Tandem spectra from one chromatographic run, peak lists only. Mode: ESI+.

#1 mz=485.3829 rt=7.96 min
(95.0680 508)
(121.0584 580)
(183.1008 856)
(189.0667 455)
(193.1195 419)
(209.1208 490)
(211.1672 428)
(215.1546 357)
(233.1618 437)
(261.1010 419)
(283.2613 365)
(307.1566 375)
(314.2449 473)
(483.3676 999)

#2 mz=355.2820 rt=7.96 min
(123.0910 146)
(171.1324 203)
(186.0533 129)
(239.1519 138)
(254.1252 169)
(295.2622 141)
(313.2574 172)
(329.2715 124)
(331.2822 118)
(331.3125 217)
(332.3088 138)
(339.2950 107)
(349.2195 124)
(355.2786 999)

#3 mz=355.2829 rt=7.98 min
(105.0737 268)
(109.0899 171)
(206.1059 305)
(222.0330 311)
(227.1440 238)
(229.1919 317)
(255.1969 152)
(313.2953 426)
(321.3174 262)
(331.2695 244)
(331.3083 999)
(353.3031 487)

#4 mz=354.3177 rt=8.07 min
(98.0685 470)
(100.0706 576)
(164.0594 647)
(192.1722 459)
(203.1079 823)
(215.1812 576)
(233.2218 482)
(240.2704 506)
(279.2470 459)
(283.1372 506)
(303.1876 494)
(312.3764 835)
(331.2885 999)
(332.3111 517)

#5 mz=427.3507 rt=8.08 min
(143.0710 193)
(159.1097 343)
(173.1132 196)
(191.1438 224)
(193.1177 273)
(194.1099 298)
(219.2107 193)
(267.2680 400)
(353.3355 228)
(409.2432 245)
(412.4094 214)
(425.2781 421)
(425.3423 999)
(427.3474 915)

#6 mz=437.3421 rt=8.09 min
(107.0876 16)
(121.1055 17)
(135.1220 18)
(137.1349 16)
(161.1317 21)
(177.1347 17)
(203.1741 16)
(239.1489 16)
(241.1864 17)
(419.2957 17)
(419.3453 23)
(434.3770 17)
(435.3195 26)
(437.3377 999)

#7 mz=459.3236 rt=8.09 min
(159.1105 27)
(163.0693 33)
(205.1152 30)
(243.2097 29)
(244.2181 24)
(257.2115 26)
(394.3644 24)
(411.3558 36)
(412.3654 23)
(421.3342 53)
(439.3349 74)
(440.2943 33)
(457.3654 169)
(459.3220 999)

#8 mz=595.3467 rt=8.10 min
(108.0925 98)
(167.1086 88)
(191.0448 112)
(195.0505 81)
(203.1718 88)
(227.1808 101)
(340.7222 94)
(379.2424 95)
(441.2455 83)
(493.3140 104)
(539.3059 128)
(593.3090 113)
(593.4970 134)
(595.3407 999)

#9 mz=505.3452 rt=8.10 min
(110.0564 546)
(175.1091 430)
(249.2039 407)
(285.1779 507)
(311.2100 407)
(322.2033 392)
(446.2381 453)
(463.3177 776)
(463.3651 999)
(471.2579 691)
(481.3635 707)
(482.3606 553)
(503.3235 430)
(503.3889 415)

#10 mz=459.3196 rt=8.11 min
(149.1294 115)
(151.1069 101)
(163.1549 113)
(206.1930 121)
(235.1733 172)
(243.2021 112)
(345.3056 101)
(439.3492 318)
(440.3707 247)
(441.3610 125)
(457.2857 154)
(457.3235 369)
(457.3672 629)
(459.3198 999)

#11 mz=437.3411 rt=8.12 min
(115.0653 99)
(177.1647 151)
(199.1486 65)
(215.1330 52)
(229.1198 55)
(233.0691 82)
(237.1534 55)
(253.1511 65)
(259.2003 52)
(281.2561 55)
(383.3639 60)
(397.2914 81)
(421.3766 52)
(437.3419 999)

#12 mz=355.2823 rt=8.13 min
(101.0401 265)
(121.0698 253)
(142.1183 228)
(159.1182 232)
(178.1645 278)
(193.2013 228)
(199.7948 170)
(231.2179 244)
(240.2473 216)
(331.2311 195)
(331.2986 269)
(332.3164 112)
(337.2892 187)
(355.2825 999)

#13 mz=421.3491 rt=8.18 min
(121.0968 233)
(163.0699 226)
(176.1412 290)
(180.9883 325)
(189.1587 304)
(191.1776 230)
(243.2082 236)
(245.2119 201)
(251.1681 233)
(269.2264 342)
(324.2883 275)
(402.3477 205)
(405.3289 265)
(421.3431 999)

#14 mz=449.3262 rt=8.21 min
(135.0818 79)
(148.1157 93)
(171.1173 67)
(173.1117 56)
(187.0706 90)
(201.1336 75)
(261.1713 52)
(311.3021 81)
(319.2600 62)
(393.3380 62)
(411.2682 72)
(429.3825 68)
(447.3205 98)
(449.3309 999)

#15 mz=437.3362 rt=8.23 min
(105.0289 231)
(117.1052 186)
(149.0725 210)
(191.1039 189)
(203.0953 177)
(227.1984 192)
(271.2145 192)
(273.2245 165)
(301.2214 250)
(322.3214 165)
(418.3762 195)
(419.3727 231)
(421.3458 219)
(437.3328 999)

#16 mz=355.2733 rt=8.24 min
(81.0697 235)
(149.0909 229)
(189.1633 264)
(229.1541 235)
(253.2554 223)
(289.2620 217)
(313.2805 200)
(331.2662 65)
(331.3035 999)
(337.3395 82)
(338.3380 229)
(353.2543 317)
(353.2971 211)

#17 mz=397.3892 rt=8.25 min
(95.0848 596)
(105.0689 831)
(133.0871 470)
(133.1033 487)
(134.0921 562)
(148.0932 520)
(161.1443 420)
(170.1039 579)
(175.1561 638)
(197.1037 487)
(221.1841 420)
(230.1644 436)
(275.2845 713)
(395.3708 999)

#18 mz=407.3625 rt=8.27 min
(123.1225 255)
(137.0959 200)
(147.9588 200)
(149.1458 298)
(159.1134 191)
(177.1647 162)
(202.1609 230)
(203.1843 476)
(215.1726 315)
(266.1410 162)
(287.2725 183)
(363.1942 162)
(405.3415 217)
(407.3670 999)

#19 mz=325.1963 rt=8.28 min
(81.0211 858)
(163.0456 999)
(171.8162 155)
(193.1775 577)
(257.2191 563)
(267.2707 619)
(273.1902 408)
(301.6903 563)
(309.2280 324)
(319.3545 267)

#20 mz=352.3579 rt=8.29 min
(109.1028 160)
(111.0870 125)
(129.9155 120)
(142.1286 111)
(156.1459 95)
(176.1445 148)
(184.1666 97)
(235.2340 116)
(330.0906 95)
(333.3081 132)
(352.3624 999)

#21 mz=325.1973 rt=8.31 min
(119.0932 123)
(122.1056 100)
(173.1299 80)
(179.1810 47)
(323.1759 99)
(325.2011 999)

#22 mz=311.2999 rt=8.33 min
(85.0594 494)
(93.0702 582)
(95.0888 999)
(110.1079 889)
(111.1194 516)
(133.0885 417)
(149.1360 988)
(153.1243 461)
(155.1789 593)
(169.1879 406)
(175.1219 505)
(181.1178 758)
(219.1190 582)
(293.2744 384)

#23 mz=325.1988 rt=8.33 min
(163.1405 76)
(163.1594 113)
(199.1740 122)
(212.2077 69)
(213.1629 68)
(215.1851 46)
(227.1799 51)
(233.0014 119)
(267.2863 68)
(284.2952 80)
(289.2117 54)
(305.2010 66)
(309.3322 99)
(325.2010 999)

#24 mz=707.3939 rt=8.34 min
(101.0962 98)
(115.0780 111)
(117.0910 206)
(175.1245 160)
(233.1788 229)
(235.1863 155)
(251.1823 103)
(291.2233 124)
(309.2258 103)
(365.1315 246)
(367.2702 153)
(505.2803 94)
(705.4674 222)
(707.3927 999)

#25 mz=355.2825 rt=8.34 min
(101.0924 46)
(125.1367 198)
(128.1023 327)
(139.1461 160)
(164.1443 182)
(209.2289 156)
(233.2287 190)
(297.1433 152)
(298.2302 213)
(312.2643 441)
(312.3309 133)
(313.3312 129)
(353.3556 216)
(355.2844 999)

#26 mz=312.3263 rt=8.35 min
(114.1029 42)
(224.9604 18)
(229.1593 41)
(241.2172 33)
(309.1483 27)
(310.1731 32)
(312.3248 999)

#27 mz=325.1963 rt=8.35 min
(113.1388 115)
(123.1037 117)
(125.0961 147)
(125.1303 140)
(141.1642 101)
(157.0757 127)
(185.1560 117)
(209.1288 113)
(213.1642 117)
(223.1283 150)
(223.1926 131)
(272.1667 140)
(323.1812 242)
(325.1968 999)

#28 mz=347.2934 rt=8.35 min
(127.0601 85)
(165.0853 142)
(239.1922 167)
(344.1740 85)
(345.1850 120)
(347.2907 999)

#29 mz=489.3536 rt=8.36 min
(177.1224 254)
(179.0943 258)
(197.1548 278)
(218.1562 244)
(233.0877 278)
(233.1122 999)
(234.1164 268)
(259.2093 264)
(285.1969 234)
(309.1722 298)
(333.2102 268)
(486.3654 631)
(487.2851 626)
(487.3503 955)

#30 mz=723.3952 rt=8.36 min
(197.1091 75)
(244.1678 60)
(327.2570 86)
(337.0454 66)
(337.1052 435)
(387.3297 80)
(390.2389 63)
(593.1595 71)
(611.2611 94)
(720.4249 70)
(720.5100 87)
(721.4238 88)
(721.5482 68)
(723.3936 999)

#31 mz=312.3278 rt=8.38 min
(147.0387 66)
(149.0272 73)
(149.0571 109)
(230.1162 50)
(293.1333 94)
(310.2543 46)
(312.3243 999)

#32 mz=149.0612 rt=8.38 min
(105.0221 418)
(121.0162 999)

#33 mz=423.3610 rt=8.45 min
(95.0874 434)
(121.1040 521)
(180.9854 966)
(189.1633 662)
(217.1990 657)
(219.1744 999)
(231.2185 505)
(283.2031 478)
(285.2279 532)
(327.2626 771)
(328.2652 559)
(339.2665 445)
(421.2907 467)
(421.3535 983)

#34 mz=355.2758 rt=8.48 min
(111.1156 110)
(191.1345 78)
(197.2137 132)
(222.0495 124)
(245.1921 98)
(247.1541 74)
(317.1817 72)
(320.3312 98)
(353.2394 90)
(353.2812 62)
(355.2806 999)

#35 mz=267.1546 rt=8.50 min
(135.0759 132)
(209.1183 91)
(249.1510 89)
(267.1539 999)

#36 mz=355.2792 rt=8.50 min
(155.1476 636)
(233.1934 649)
(282.2694 636)
(285.2103 610)
(311.0887 337)
(312.3174 999)
(331.2619 493)
(335.2911 493)
(353.2062 195)

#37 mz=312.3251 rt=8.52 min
(179.1084 53)
(312.3239 999)

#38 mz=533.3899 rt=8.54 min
(113.0615 61)
(195.1312 64)
(221.1216 70)
(245.0893 85)
(249.1531 78)
(269.1343 61)
(313.2880 81)
(325.1243 72)
(333.2848 62)
(364.3560 66)
(493.3254 76)
(512.4180 78)
(531.3691 94)
(533.3854 999)

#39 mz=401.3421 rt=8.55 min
(95.0808 114)
(109.0702 183)
(151.1529 133)
(171.1100 152)
(175.1539 130)
(218.1615 120)
(243.1761 149)
(247.0421 111)
(275.2701 440)
(290.2511 275)
(307.2393 111)
(383.3232 326)
(399.3091 999)
(399.3742 193)

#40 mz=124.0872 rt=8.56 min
(123.0739 67)
(123.0914 100)
(124.0426 15)
(124.0605 114)
(124.0865 999)

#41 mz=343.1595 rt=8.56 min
(105.0348 139)
(125.0973 113)
(163.0298 128)
(163.0751 999)
(164.0879 102)
(171.1392 80)
(257.2206 87)
(341.1887 80)
(341.3151 113)

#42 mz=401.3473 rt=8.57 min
(135.1235 250)
(177.1250 235)
(201.1588 174)
(223.1145 177)
(245.2024 246)
(275.2737 481)
(291.2289 163)
(344.3185 163)
(381.3612 253)
(382.3623 170)
(383.2960 181)
(383.3295 217)
(399.3122 637)
(401.3430 999)

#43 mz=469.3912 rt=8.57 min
(109.0704 86)
(151.1163 62)
(163.1319 52)
(181.1325 49)
(242.2094 98)
(261.1156 92)
(270.2398 139)
(271.2494 91)
(280.2149 91)
(344.2615 65)
(361.3691 65)
(374.3530 47)
(393.3979 67)
(469.3904 999)

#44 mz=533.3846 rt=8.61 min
(98.0633 347)
(175.0768 187)
(188.8353 176)
(227.2247 207)
(259.1664 164)
(284.2288 273)
(412.3248 488)
(431.4070 187)
(518.3848 172)
(530.4011 191)
(531.2248 230)
(531.3467 293)
(531.3844 566)
(533.3877 999)

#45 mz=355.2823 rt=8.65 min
(119.0415 76)
(147.1169 81)
(159.1292 73)
(198.1393 97)
(251.1327 99)
(263.2345 82)
(297.1355 90)
(314.9924 82)
(323.3389 70)
(331.2693 64)
(353.2202 67)
(353.3456 72)
(353.3677 72)
(355.2849 999)

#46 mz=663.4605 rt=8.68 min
(228.1234 145)
(327.0775 636)
(383.1400 571)
(439.0828 124)
(439.2036 444)
(495.2590 999)
(496.2700 262)
(551.3231 712)
(552.2984 185)
(552.3169 244)
(607.3857 540)
(608.3558 162)
(608.3928 160)
(661.4367 221)

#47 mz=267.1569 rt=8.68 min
(173.1055 120)
(265.1354 120)
(267.1530 999)

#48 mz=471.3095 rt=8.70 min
(109.1052 68)
(140.1142 54)
(169.1929 52)
(209.1403 65)
(232.1080 51)
(261.1125 90)
(262.1593 81)
(297.1838 49)
(305.2173 47)
(453.3640 56)
(455.3776 53)
(469.3102 73)
(469.3606 193)
(471.3069 999)

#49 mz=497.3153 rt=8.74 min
(87.0380 104)
(135.0871 95)
(139.0999 113)
(253.2775 98)
(268.2670 112)
(285.1102 93)
(363.3296 85)
(479.3633 115)
(481.3668 141)
(494.4064 78)
(494.4805 95)
(495.3623 105)
(495.4330 90)
(497.3163 999)

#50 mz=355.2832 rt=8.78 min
(157.1054 857)
(205.1108 643)
(211.1432 820)
(222.0446 927)
(227.1609 732)
(295.3032 643)
(300.2784 713)
(336.3792 410)
(353.2561 999)

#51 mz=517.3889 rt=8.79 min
(112.0782 128)
(197.1574 108)
(212.1407 126)
(233.1125 999)
(234.1150 126)
(235.1144 155)
(235.1324 165)
(250.0563 108)
(319.1612 108)
(361.2268 100)
(431.3440 120)
(509.5910 108)
(515.3466 98)
(517.3940 543)

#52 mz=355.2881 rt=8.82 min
(177.0958 774)
(193.1648 596)
(197.1329 886)
(222.0216 999)
(222.0530 870)
(273.0783 903)
(353.2166 628)
(353.2541 628)

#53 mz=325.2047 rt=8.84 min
(95.0838 871)
(117.0928 612)
(247.1815 871)
(265.7011 322)
(267.1324 629)
(288.2081 403)
(307.2674 886)
(323.2077 999)

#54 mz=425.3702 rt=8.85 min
(125.0627 364)
(152.1353 337)
(162.9775 381)
(175.0711 375)
(180.9899 889)
(189.1636 375)
(199.0026 420)
(203.1919 408)
(206.2174 348)
(237.0345 420)
(293.1108 684)
(295.2599 364)
(311.1318 999)
(407.2979 370)

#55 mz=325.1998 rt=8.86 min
(75.8783 50)
(143.0005 53)
(239.1718 105)
(306.1248 108)
(323.1350 152)
(323.2824 58)
(325.1977 999)

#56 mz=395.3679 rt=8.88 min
(109.0941 134)
(147.1138 175)
(149.1351 151)
(158.0962 156)
(179.1798 195)
(223.2241 163)
(309.3080 492)
(337.0783 202)
(337.1000 175)
(339.2877 149)
(378.3310 185)
(393.2304 156)
(393.3286 136)
(395.3659 999)

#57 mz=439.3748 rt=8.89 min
(111.1121 85)
(133.1087 90)
(136.0954 71)
(168.1239 99)
(175.1446 74)
(231.2135 86)
(261.0416 65)
(284.2323 61)
(379.3443 89)
(387.4231 62)
(394.4186 57)
(423.2468 69)
(437.3209 74)
(439.3730 999)

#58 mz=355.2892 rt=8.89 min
(129.0532 999)
(196.0127 285)
(198.1332 268)
(205.0585 928)
(215.1899 232)
(222.0520 714)
(245.2394 410)
(295.2319 607)
(322.2138 589)
(353.1918 749)
(353.2573 892)

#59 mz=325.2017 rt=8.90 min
(256.2688 30)
(269.1102 140)
(310.3208 120)
(323.1184 98)
(325.1989 999)

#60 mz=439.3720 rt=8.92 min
(111.1155 178)
(133.0939 132)
(149.1325 156)
(167.1522 185)
(191.1871 113)
(276.1948 132)
(279.0749 159)
(289.2171 170)
(303.1983 149)
(379.3274 127)
(381.3727 120)
(437.3230 142)
(437.3714 180)
(439.3723 999)

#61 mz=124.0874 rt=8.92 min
(83.0580 37)
(124.0869 999)

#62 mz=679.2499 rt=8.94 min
(115.0734 75)
(135.1163 69)
(233.1677 82)
(337.1050 647)
(338.0553 67)
(338.1067 152)
(365.1364 999)
(366.1399 431)
(366.1755 87)
(367.1202 97)
(635.4677 68)
(676.5326 89)
(677.4893 122)
(677.5280 114)

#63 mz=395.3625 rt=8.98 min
(83.0723 423)
(95.0704 523)
(98.1038 446)
(123.1199 538)
(127.1515 507)
(157.1014 423)
(213.1416 446)
(214.1706 792)
(239.2527 423)
(242.2004 430)
(255.2081 676)
(329.2990 484)
(393.3190 730)
(393.3488 999)

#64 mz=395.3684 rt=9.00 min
(85.1060 122)
(133.1048 124)
(159.1214 155)
(160.0916 124)
(169.1633 116)
(235.2498 122)
(255.1698 101)
(268.1776 147)
(275.2740 139)
(329.2959 151)
(377.3150 132)
(379.2316 139)
(393.2970 225)
(395.3668 999)

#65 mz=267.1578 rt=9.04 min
(191.1414 161)
(209.1225 107)
(249.1030 99)
(249.2418 110)
(250.1772 56)
(251.2065 82)
(267.1607 999)

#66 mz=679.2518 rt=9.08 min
(101.0629 57)
(117.0950 74)
(189.1174 49)
(199.1732 74)
(215.1727 57)
(251.1340 76)
(337.0975 598)
(338.1096 125)
(359.1072 50)
(365.1370 999)
(366.1393 198)
(367.1637 52)
(677.4495 49)
(677.5414 47)

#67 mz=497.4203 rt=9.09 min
(153.1647 83)
(155.1136 90)
(242.2002 114)
(251.2082 103)
(270.2395 222)
(288.2622 110)
(326.2304 103)
(408.7792 83)
(438.4062 96)
(476.3981 146)
(495.2846 93)
(495.3643 143)
(495.4106 164)
(497.4169 999)

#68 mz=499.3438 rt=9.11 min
(203.1812 39)
(229.1612 47)
(233.0914 97)
(261.1100 41)
(262.1151 54)
(270.2399 110)
(297.2609 44)
(397.3851 44)
(412.2885 59)
(422.2206 33)
(497.2569 42)
(497.3669 344)
(497.4201 493)
(499.3490 999)

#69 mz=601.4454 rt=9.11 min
(124.0926 88)
(222.1641 83)
(317.1248 87)
(317.1754 402)
(318.1800 93)
(321.2396 72)
(322.3027 86)
(337.1111 83)
(377.2125 74)
(397.3230 72)
(411.3629 999)
(412.3678 302)
(599.5130 84)
(601.4511 480)

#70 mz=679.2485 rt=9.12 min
(129.0542 58)
(268.1201 41)
(337.0453 42)
(337.1078 433)
(338.1108 145)
(365.0526 66)
(365.1381 999)
(366.1342 282)
(663.4660 52)
(677.5084 60)

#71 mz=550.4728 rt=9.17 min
(253.1492 73)
(270.2422 999)
(271.2477 247)
(288.2355 56)
(309.2247 49)
(337.0851 62)
(338.0638 46)
(368.3110 53)
(511.4652 47)
(533.4077 52)
(533.4534 46)
(535.3889 53)
(547.4031 46)
(547.4431 68)

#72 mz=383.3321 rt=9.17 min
(110.1043 75)
(121.1025 102)
(139.1575 79)
(161.1275 79)
(171.1199 85)
(179.1864 121)
(185.1304 89)
(191.1719 81)
(215.1731 78)
(312.3022 81)
(312.3246 75)
(381.2097 83)
(381.3044 101)
(383.3269 999)

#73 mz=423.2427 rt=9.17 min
(85.0991 242)
(95.0747 206)
(179.1306 187)
(180.9885 999)
(227.1798 213)
(237.0532 311)
(239.1459 252)
(281.2115 308)
(293.1018 190)
(349.1887 220)
(364.9748 200)
(367.1787 383)
(421.3497 390)
(423.2481 216)

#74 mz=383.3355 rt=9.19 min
(109.0966 703)
(127.1310 592)
(161.0915 703)
(164.1146 765)
(191.1728 703)
(233.1823 568)
(247.2009 592)
(253.1877 888)
(271.1867 543)
(284.2339 678)
(287.2725 592)
(370.8828 568)
(381.3259 864)
(381.3513 999)

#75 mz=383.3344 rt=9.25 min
(93.0641 61)
(107.0808 90)
(139.1532 81)
(147.1143 66)
(159.1221 88)
(205.2120 72)
(211.1089 69)
(219.2146 90)
(237.2200 62)
(241.1801 59)
(283.2368 76)
(297.9656 67)
(381.3654 79)
(383.3342 999)

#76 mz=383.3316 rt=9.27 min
(97.1047 170)
(111.1149 125)
(119.0921 109)
(123.1191 135)
(157.1086 122)
(164.1132 168)
(191.1787 140)
(211.1465 155)
(215.1857 109)
(283.2240 109)
(323.3204 114)
(381.1378 137)
(381.3614 239)
(383.3329 999)

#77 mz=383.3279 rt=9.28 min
(100.0465 328)
(142.1278 440)
(145.1046 522)
(173.1211 425)
(217.1847 343)
(243.1667 351)
(243.2179 276)
(247.2130 328)
(261.0693 410)
(261.1233 395)
(347.2260 283)
(365.2128 291)
(381.2385 313)
(381.3107 999)

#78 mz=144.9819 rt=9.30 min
(121.9626 909)
(123.9507 43)
(123.9718 173)
(144.9854 999)

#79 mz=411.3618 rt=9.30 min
(123.0823 182)
(145.1043 133)
(159.1107 114)
(159.1226 169)
(161.1344 293)
(209.2019 130)
(215.1445 143)
(259.1438 215)
(261.2506 146)
(273.0222 124)
(335.3506 211)
(395.3332 218)
(409.3474 446)
(411.3678 999)

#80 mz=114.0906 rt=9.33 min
(80.0250 97)
(96.0796 81)
(114.0931 999)

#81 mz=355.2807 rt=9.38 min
(99.9994 48)
(165.0921 107)
(255.0802 85)
(351.8719 43)
(353.2664 160)
(355.2787 999)

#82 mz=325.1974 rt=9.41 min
(117.8696 68)
(143.1020 54)
(192.9563 27)
(211.0758 95)
(262.9047 114)
(283.1770 100)
(288.1603 85)
(325.2012 999)

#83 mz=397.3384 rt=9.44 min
(107.0828 290)
(132.0940 213)
(133.1034 213)
(145.1045 346)
(162.1201 250)
(163.1525 350)
(173.1374 222)
(177.1409 270)
(191.1812 250)
(285.2574 222)
(301.2147 286)
(313.2926 218)
(395.2840 310)
(395.3728 999)

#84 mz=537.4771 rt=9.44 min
(81.0613 109)
(83.0483 74)
(97.0994 96)
(141.0656 163)
(189.1685 104)
(211.2026 87)
(222.2375 104)
(245.2277 137)
(263.2497 81)
(264.2659 92)
(307.2264 92)
(326.1899 76)
(535.4625 80)
(537.4822 999)

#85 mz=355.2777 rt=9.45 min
(118.9751 805)
(239.1663 736)
(269.9807 638)
(311.1887 777)
(335.2509 638)
(338.1708 874)
(338.3530 430)
(352.7592 278)
(353.3083 652)
(353.3368 999)

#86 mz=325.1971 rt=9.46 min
(167.1435 167)
(267.1670 91)
(285.1440 83)
(323.1813 55)
(325.1935 999)

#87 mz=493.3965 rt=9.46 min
(99.0483 395)
(141.1036 341)
(183.1381 325)
(269.1126 387)
(269.1400 302)
(381.1374 256)
(381.2586 999)
(382.2783 341)
(451.4644 380)
(473.4310 279)
(475.4230 442)
(476.4431 271)
(489.8206 232)
(491.2778 248)

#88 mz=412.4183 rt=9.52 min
(109.1031 204)
(111.1106 249)
(121.0528 222)
(145.1075 256)
(147.0767 155)
(201.1607 143)
(205.1985 128)
(213.1726 200)
(219.1686 189)
(329.1071 173)
(384.4085 173)
(394.3705 170)
(410.3814 215)
(412.4238 999)

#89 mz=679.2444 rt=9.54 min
(283.2639 160)
(284.2503 63)
(337.1069 578)
(338.1069 92)
(339.1148 41)
(361.2379 52)
(365.0240 59)
(365.1368 999)
(366.0707 52)
(366.1357 231)
(367.1425 46)
(676.6056 115)
(677.5239 51)
(677.6168 47)

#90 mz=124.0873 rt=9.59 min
(123.0879 49)
(124.0862 999)

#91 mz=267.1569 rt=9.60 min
(113.0648 206)
(126.0704 179)
(264.8028 46)
(267.1549 999)

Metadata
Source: Homo sapiens
MS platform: maXis
Preparation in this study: Swabs extracted with 80% methanol containing sulfamethazine, sonicated, incubated, lyophilised; reverse-phase C18 LC-MS/MS on a maXis II QTOF, positive electrospray.
Treatment: decomposition of donor body outdoors
Clinical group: deceased
Method: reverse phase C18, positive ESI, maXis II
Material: skin swab
Extract: 80% methanol
Data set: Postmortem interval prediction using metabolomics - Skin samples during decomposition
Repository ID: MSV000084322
